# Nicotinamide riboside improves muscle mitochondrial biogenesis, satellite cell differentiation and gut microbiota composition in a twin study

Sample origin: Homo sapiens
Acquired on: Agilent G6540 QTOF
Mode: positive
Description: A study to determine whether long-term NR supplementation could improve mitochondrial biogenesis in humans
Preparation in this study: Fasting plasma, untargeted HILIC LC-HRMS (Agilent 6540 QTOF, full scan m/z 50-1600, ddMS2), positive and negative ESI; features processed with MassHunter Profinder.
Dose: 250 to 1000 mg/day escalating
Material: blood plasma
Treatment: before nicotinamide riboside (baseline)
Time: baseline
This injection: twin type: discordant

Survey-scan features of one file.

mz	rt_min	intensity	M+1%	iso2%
290.284	3.85	4.8e2	-	-
364.341	3.86	1.7e3	-	-
486.172	3.86	6.5e2	-	-
347.317	3.86	5.6e2	-	-
380.337	3.87	1.8e3	-	-
202.155	3.87	1.7e3	-	-
234.221	3.87	5.8e2	-	-
213.196	3.87	5.3e2	-	-
337.316	3.87	4.0e2	-	-
502.146	3.88	1.0e3	36	-
571.461	3.88	9.8e2	-	-
166.084	3.88	9.7e2	-	-
497.423	3.88	6.6e2	-	-
243.133	3.88	4.3e2	-	-
469.392	3.89	7.7e2	-	-
213.142	3.89	6.1e2	-	-
128.070	3.89	4.3e2	-	-
181.171	3.89	4.0e2	-	-
175.108	3.90	9.7e2	-	-
239.149	3.90	7.7e2	-	-
409.373	3.90	7.6e2	-	-
381.337	3.90	6.5e2	-	-
702.534	3.90	6.0e2	-	-
453.343	3.90	4.7e2	-	-
251.185	3.91	5.8e2	-	-
375.099	3.91	5.0e2	-	-
732.544	3.91	4.3e2	-	-
114.065	3.92	9.2e2	-	-
659.517	3.92	7.1e2	-	-
337.140	3.92	4.3e2	-	-
151.096	3.93	2.0e3	-	-
309.296	3.93	5.8e2	-	-
381.342	3.93	5.7e2	-	-
114.091	3.93	4.8e2	-	-
227.173	3.94	1.3e3	-	-
382.379	3.94	6.3e2	-	-
262.251	3.94	5.3e2	-	-
109.076	3.94	4.6e2	-	-
199.180	3.94	4.1e2	-	-
114.055	3.95	1.5e3	-	-
141.066	3.95	1.1e3	-	-
454.378	3.95	4.4e2	-	-
350.327	3.96	2.3e3	-	-
195.123	3.96	1.8e3	-	-
428.338	3.96	8.8e2	-	-
538.538	3.96	4.9e2	-	-
196.146	3.96	4.7e2	-	-
272.233	3.96	4.6e2	-	-
222.110	3.96	4.1e2	-	-
377.327	3.97	1.7e3	-	-
628.500	3.97	6.5e2	-	-
282.280	3.97	6.3e2	-	-
136.050	3.97	6.2e2	-	-
288.290	3.98	2.0e3	-	-
658.510	3.98	9.3e2	-	-
217.119	3.98	7.0e2	-	-
541.449	3.98	6.6e2	-	-
195.185	3.98	6.3e2	-	-
708.498	3.98	4.7e2	-	-
122.063	3.99	1.7e3	-	-
644.494	3.99	6.4e2	-	-
178.086	4.00	2.2e3	14	-
139.123	4.00	1.8e3	-	-
308.295	4.00	1.7e3	-	-
663.453	4.00	1.7e3	-	-
129.102	4.00	9.6e2	-	-
208.135	4.00	5.1e2	-	-
707.496	4.00	5.1e2	-	-
210.162	4.00	4.3e2	-	-
145.075	4.01	4.1e2	-	-
322.286	4.02	9.6e2	-	-
494.812	4.02	9.4e2	-	-
336.312	4.02	8.6e2	-	-
257.223	4.02	5.2e2	-	-
396.357	4.02	4.3e2	-	-
615.486	4.03	5.9e2	-	-
167.156	4.03	4.5e2	-	-
572.462	4.03	3.9e2	-	-
192.139	4.04	2.1e3	-	-
131.162	4.04	5.6e2	-	-
470.812	4.04	4.2e2	-	-
266.223	4.05	9.0e2	-	-
295.210	4.05	5.0e2	-	-
257.148	4.06	1.7e3	-	-
158.041	4.06	5.7e2	-	-
176.140	4.07	2.6e3	-	-
196.126	4.07	4.1e2	-	-
301.249	4.08	1.8e3	-	-
262.253	4.08	4.8e2	-	-
125.107	4.09	2.3e3	-	-
237.232	4.09	7.6e2	-	-
174.124	4.09	7.3e2	-	-
213.144	4.09	5.9e2	-	-
177.140	4.09	4.5e2	-	-
365.244	4.10	1.4e3	36	-
143.118	4.10	1.0e3	-	-
179.003	4.10	7.2e2	-	-
378.325	4.11	6.5e2	-	-
300.202	4.11	5.7e2	-	-
497.423	4.12	8.4e2	-	-
157.170	4.12	5.1e2	-	-
288.181	4.12	4.6e2	-	-
688.523	4.12	4.1e2	-	-
707.490	4.13	6.2e2	-	-
229.197	4.13	5.5e2	-	-
708.503	4.13	5.1e2	-	-
181.169	4.13	4.7e2	-	-
212.145	4.14	1.0e3	-	-
213.198	4.14	4.3e2	-	-
146.093	4.15	1.1e3	-	-
382.380	4.15	6.4e2	-	-
193.144	4.15	6.0e2	-	-
392.286	4.15	4.7e2	-	-
299.140	4.15	4.2e2	-	-
152.071	4.17	1.0e3	-	-
111.092	4.17	8.0e2	-	-
566.568	4.17	4.9e2	-	-
325.202	4.17	4.8e2	-	-
675.678	4.17	4.8e2	-	-
309.227	4.18	4.6e2	-	-
556.442	4.19	1.5e3	-	-
188.129	4.19	8.7e2	-	-
168.123	4.19	6.6e2	-	-
243.135	4.19	5.7e2	-	-
440.385	4.19	4.7e2	-	-
378.329	4.19	4.3e2	-	-
679.510	4.20	8.4e2	68	-
195.185	4.20	7.7e2	-	-
513.419	4.20	7.4e2	-	-
139.050	4.20	4.7e2	-	-
257.225	4.21	6.5e2	-	-
171.149	4.21	6.2e2	-	-
496.340	4.21	5.8e2	-	-
780.631	4.21	4.3e2	-	-
223.218	4.21	4.1e2	-	-
923.014	4.22	8.7e2	-	-
222.112	4.22	8.0e2	-	-
242.223	4.22	7.1e2	-	-
153.138	4.22	4.0e2	-	-
149.060	4.23	2.0e3	-	-
227.175	4.23	1.2e3	-	-
210.051	4.23	7.9e2	-	-
175.108	4.23	7.4e2	-	-
131.049	4.24	2.6e3	-	-
464.191	4.24	1.7e3	-	-
828.532	4.24	1.0e3	51	-
103.054	4.24	8.4e2	-	-
585.132	4.24	6.6e2	-	-
338.144	4.24	6.5e2	-	-
392.289	4.24	6.0e2	-	-
258.109	4.25	1.3e3	-	-
243.132	4.25	6.9e2	-	-
385.348	4.25	5.2e2	-	-
234.096	4.26	4.7e2	-	-
168.121	4.27	7.2e2	-	-
425.368	4.27	6.9e2	-	-
428.383	4.27	6.4e2	-	-
312.228	4.27	5.3e2	-	-
289.293	4.27	4.1e2	-	-
228.196	4.28	1.9e3	-	-
359.124	4.28	8.8e2	-	-
199.132	4.28	6.7e2	-	-
266.224	4.28	6.5e2	-	-
170.129	4.28	6.5e2	-	-
601.470	4.28	5.7e2	-	-
195.147	4.28	5.6e2	-	-
208.137	4.28	5.0e2	-	-
114.065	4.29	1.0e3	-	-
266.106	4.29	7.3e2	-	-
193.141	4.29	5.2e2	-	-
347.313	4.29	4.6e2	-	-
372.344	4.29	4.4e2	-	-
244.191	4.30	1.2e3	-	-
794.549	4.30	1.1e3	-	-
364.143	4.30	6.1e2	-	-
203.064	4.30	6.1e2	-	-
469.434	4.30	6.0e2	-	-
158.118	4.30	4.2e2	-	-
424.199	4.30	4.2e2	-	-
337.143	4.31	2.5e3	-	-
172.097	4.31	1.9e3	-	-
384.348	4.31	1.3e3	-	-
447.202	4.31	1.1e3	-	-
428.337	4.31	8.6e2	-	-
227.173	4.31	8.3e2	-	-
483.179	4.31	7.1e2	-	-
394.165	4.31	6.7e2	-	-
213.194	4.31	5.2e2	-	-
495.239	4.31	5.2e2	-	-
672.523	4.31	4.8e2	-	-
343.297	4.31	4.6e2	-	-
374.228	4.31	4.4e2	-	-
114.055	4.32	1.1e3	-	-
312.156	4.32	8.4e2	-	-
114.091	4.32	5.0e2	-	-
537.535	4.33	1.4e3	-	-
336.319	4.33	8.9e2	-	-
795.551	4.33	6.0e2	-	-
257.222	4.33	5.9e2	-	-
128.071	4.33	5.2e2	-	-
346.072	4.33	4.7e2	-	-
547.400	4.33	4.1e2	-	-
142.064	4.34	1.3e3	-	-
227.156	4.34	8.4e2	-	-
265.034	4.34	8.2e2	-	-
237.171	4.34	6.8e2	-	-
155.118	4.34	5.7e2	-	-
402.098	4.34	5.3e2	-	-
568.229	4.34	5.3e2	-	-
122.054	4.34	5.2e2	-	-
223.218	4.34	4.6e2	-	-
338.141	4.34	4.2e2	-	-
392.246	4.34	4.0e2	-	-
153.101	4.34	4.0e2	-	-
375.193	4.34	4.0e2	-	-
409.186	4.35	2.5e3	-	-
118.065	4.35	2.5e3	-	-
476.192	4.35	1.9e3	-	-
227.080	4.35	1.5e3	-	-
170.061	4.35	1.4e3	-	-
454.207	4.35	1.4e3	21	-
196.024	4.35	1.1e3	-	-
249.135	4.35	1.1e3	-	-
702.165	4.35	1.0e3	-	-
666.187	4.35	9.5e2	-	-
541.232	4.35	8.5e2	-	-
520.055	4.35	7.6e2	-	-
218.093	4.35	6.5e2	-	-
446.135	4.35	6.1e2	-	-
157.076	4.35	5.9e2	-	-
145.081	4.35	5.3e2	-	-
598.253	4.35	5.2e2	-	-
430.163	4.35	4.6e2	-	-
447.137	4.35	4.3e2	-	-
192.066	4.36	2.5e3	-	-
144.081	4.36	2.4e3	-	-
130.065	4.36	2.4e3	-	-
117.058	4.36	1.5e3	-	-
249.062	4.36	1.4e3	-	-
115.055	4.36	1.3e3	-	-
688.170	4.36	1.2e3	-	-
136.076	4.36	1.0e3	-	-
160.075	4.36	5.9e2	-	-
210.160	4.36	5.4e2	-	-
702.535	4.36	4.1e2	-	-
158.083	4.37	1.6e3	-	-
375.099	4.37	1.2e3	-	-
212.144	4.37	1.0e3	-	-
867.544	4.37	6.2e2	73	-
294.992	4.37	4.6e2	-	-
521.060	4.37	4.6e2	-	-
115.087	4.38	1.6e3	-	-
708.497	4.38	5.0e2	-	-
394.163	4.38	4.7e2	-	-
365.344	4.38	4.0e2	-	-
239.149	4.39	8.4e2	-	-
199.129	4.39	5.3e2	-	-
363.311	4.39	4.8e2	-	-
349.294	4.39	4.0e2	-	-
127.087	4.40	6.9e2	-	-
198.161	4.40	4.6e2	-	-
382.380	4.41	9.4e2	-	-
109.076	4.41	5.0e2	-	-
208.131	4.41	4.3e2	-	-
181.170	4.41	4.0e2	-	-
299.138	4.42	7.7e2	-	-
378.324	4.42	5.1e2	-	-
300.204	4.42	5.0e2	-	-
146.980	4.43	2.4e3	-	-
377.327	4.43	7.4e2	-	-
571.459	4.43	6.7e2	-	-
237.233	4.43	5.6e2	-	-
59.060	4.43	4.9e2	-	-
394.314	4.43	4.2e2	-	-
364.307	4.43	4.2e2	-	-
141.102	4.43	4.1e2	-	-
351.329	4.44	6.3e2	-	-
202.181	4.44	4.1e2	-	-
354.342	4.45	5.1e2	-	-
295.214	4.45	4.3e2	-	-
336.314	4.46	7.0e2	-	-
688.521	4.46	5.4e2	-	-
103.955	4.47	1.7e3	-	-
276.194	4.47	9.1e2	-	-
272.234	4.47	7.5e2	-	-
453.397	4.47	6.2e2	-	-
196.146	4.47	4.7e2	-	-
289.292	4.47	3.9e2	-	-
395.355	4.48	8.6e2	-	-
193.143	4.48	6.7e2	-	-
225.127	4.48	4.5e2	-	-
263.139	4.49	2.0e3	-	-
102.055	4.49	1.6e3	-	-
157.134	4.49	6.9e2	-	-
237.170	4.49	5.6e2	-	-
365.344	4.49	5.3e2	-	-
149.023	4.49	4.0e2	-	-
181.170	4.49	4.0e2	-	-
227.173	4.50	6.6e2	-	-
300.199	4.50	4.7e2	-	-
182.985	4.50	4.3e2	-	-
199.130	4.51	7.1e2	-	-
226.183	4.51	6.0e2	-	-
309.228	4.51	4.8e2	-	-
243.133	4.52	4.4e2	-	-
538.538	4.52	4.3e2	-	-
249.152	4.53	1.6e3	25	-
312.158	4.53	5.7e2	-	-
312.363	4.53	5.5e2	-	-
266.221	4.54	6.5e2	-	-
115.060	4.54	6.5e2	-	-
394.163	4.54	6.3e2	-	-
196.024	4.54	5.4e2	-	-
565.564	4.54	5.4e2	-	-
257.224	4.54	5.3e2	-	-
338.147	4.54	4.7e2	-	-
266.108	4.54	4.6e2	-	-
160.038	4.54	4.6e2	-	-
150.112	4.54	4.0e2	-	-
391.284	4.55	1.3e3	-	-
644.399	4.55	1.1e3	-	-
408.179	4.55	9.4e2	-	-
794.547	4.55	7.7e2	50	-
227.170	4.55	5.9e2	-	-
243.206	4.55	5.4e2	-	-
391.342	4.55	5.3e2	-	-
780.634	4.55	5.1e2	-	-
175.109	4.57	8.1e2	-	-
168.123	4.57	7.6e2	-	-
336.319	4.57	7.4e2	-	-
497.426	4.57	5.4e2	-	-
210.160	4.58	6.4e2	-	-
227.176	4.59	7.9e2	-	-
428.335	4.59	7.5e2	-	-
251.184	4.59	7.2e2	-	-
628.497	4.59	4.3e2	-	-
409.373	4.60	6.3e2	-	-
174.124	4.60	5.7e2	-	-
147.056	4.60	4.3e2	-	-
644.496	4.60	4.1e2	-	-
386.121	4.60	4.0e2	-	-
285.297	4.60	4.0e2	-	-
122.054	4.61	7.6e2	-	-
130.049	4.61	7.0e2	-	-
276.197	4.61	5.5e2	-	-
702.537	4.61	5.0e2	-	-
312.360	4.61	4.5e2	-	-
688.518	4.61	4.3e2	-	-
158.068	4.62	2.2e3	-	-
226.162	4.62	8.8e2	-	-
358.094	4.62	6.0e2	-	-
392.288	4.62	4.8e2	-	-
365.347	4.62	4.8e2	-	-
241.155	4.63	1.2e3	-	-
105.954	4.63	1.0e3	-	-
156.114	4.63	7.7e2	-	-
146.081	4.63	6.3e2	-	-
363.309	4.63	5.1e2	-	-
382.379	4.64	1.1e3	-	-
114.064	4.64	5.6e2	-	-
497.421	4.64	4.7e2	-	-
585.473	4.64	4.6e2	-	-
781.638	4.64	4.2e2	-	-
224.129	4.65	1.2e3	-	-
180.050	4.65	9.8e2	-	-
428.381	4.65	5.8e2	-	-
142.096	4.66	9.2e2	-	-
707.489	4.66	7.5e2	-	-
322.288	4.66	6.6e2	-	-
435.322	4.66	6.2e2	-	-
153.102	4.66	5.2e2	-	-
213.195	4.66	4.0e2	-	-
80.948	4.67	8.7e2	-	-
413.266	4.67	7.1e2	-	-
413.322	4.69	7.0e2	-	-
215.124	4.69	5.7e2	-	-
406.325	4.69	5.1e2	-	-
399.307	4.70	1.4e3	25	-
1008.804	4.70	1.3e3	-	-
907.825	4.70	9.0e2	46	-
355.280	4.70	8.6e2	-	-
1077.293	4.70	7.0e2	-	-
1383.235	4.70	6.7e2	-	-
975.813	4.72	9.0e2	-	-
840.838	4.72	5.6e2	-	-
385.292	4.72	5.2e2	-	-
132.003	4.73	2.2e3	-	-
304.102	4.73	2.0e3	-	-
429.317	4.73	6.1e2	-	-
1519.209	4.73	4.8e2	-	-
487.359	4.74	9.3e2	-	-
703.864	4.74	9.3e2	43	-
1179.274	4.74	6.0e2	-	-
531.384	4.74	5.8e2	47	-
473.343	4.74	5.2e2	-	-
1316.744	4.74	4.7e2	-	-
1076.790	4.75	1.2e3	-	-
1111.788	4.75	9.1e2	58	-
839.839	4.75	8.5e2	55	-
457.347	4.75	7.4e2	-	-
